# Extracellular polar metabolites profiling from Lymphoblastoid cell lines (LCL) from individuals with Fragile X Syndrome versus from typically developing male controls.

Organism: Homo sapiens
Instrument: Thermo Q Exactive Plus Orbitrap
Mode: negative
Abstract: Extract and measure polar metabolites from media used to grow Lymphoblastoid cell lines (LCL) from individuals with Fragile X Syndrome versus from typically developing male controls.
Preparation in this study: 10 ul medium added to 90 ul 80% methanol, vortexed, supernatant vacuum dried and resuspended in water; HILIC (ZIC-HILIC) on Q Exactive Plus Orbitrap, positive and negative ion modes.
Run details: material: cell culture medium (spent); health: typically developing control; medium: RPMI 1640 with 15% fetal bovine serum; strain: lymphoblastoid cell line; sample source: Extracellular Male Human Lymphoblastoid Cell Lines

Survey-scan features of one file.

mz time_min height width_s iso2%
179.859 7.59 2.9e5 17 -
96.921 7.59 2.0e5 20 -
100.925 7.59 1.3e5 14 -
78.958 7.59 1.3e5 12 -
134.882 7.59 1.3e5 16 -
310.902 7.59 1.1e5 12 -
191.816 7.59 8.1e4 6 -
248.044 7.59 7.7e4 10 -
248.054 7.59 7.6e4 16 -
234.921 7.59 6.4e4 13 -
169.097 7.59 6.3e4 9 -
174.078 7.59 5.6e4 9 -
72.942 7.59 5.4e4 7 -
342.927 7.59 3.3e5 16 -
287.912 7.59 7.5e4 15 -
144.991 7.61 1.1e5 22 -
344.979 7.61 1.1e5 23 -
194.988 7.61 7.8e4 24 -
399.132 7.61 7.0e4 10 -
305.952 7.61 4.8e4 16 -
346.879 7.61 4.8e4 13 -
292.892 7.62 7.1e4 10 -
155.910 7.64 3.3e5 17 -
157.907 7.64 2.5e5 14 -
93.008 7.64 2.5e5 7 -
370.140 7.64 2.2e5 10 -
343.928 7.64 2.1e5 14 -
112.998 7.64 1.9e5 22 -
146.035 7.64 1.7e5 4 -
268.801 7.64 1.7e5 10 -
144.056 7.64 1.5e5 19 -
146.071 7.64 9.9e4 7 -
164.046 7.64 8.8e4 6 -
270.798 7.64 8.6e4 15 -
188.057 7.64 8.1e4 6 -
377.086 7.64 7.7e4 16 -
287.050 7.64 7.7e4 13 -
159.904 7.64 6.6e4 10 -
190.072 7.64 6.4e4 7 -
230.067 7.64 6.0e4 10 -
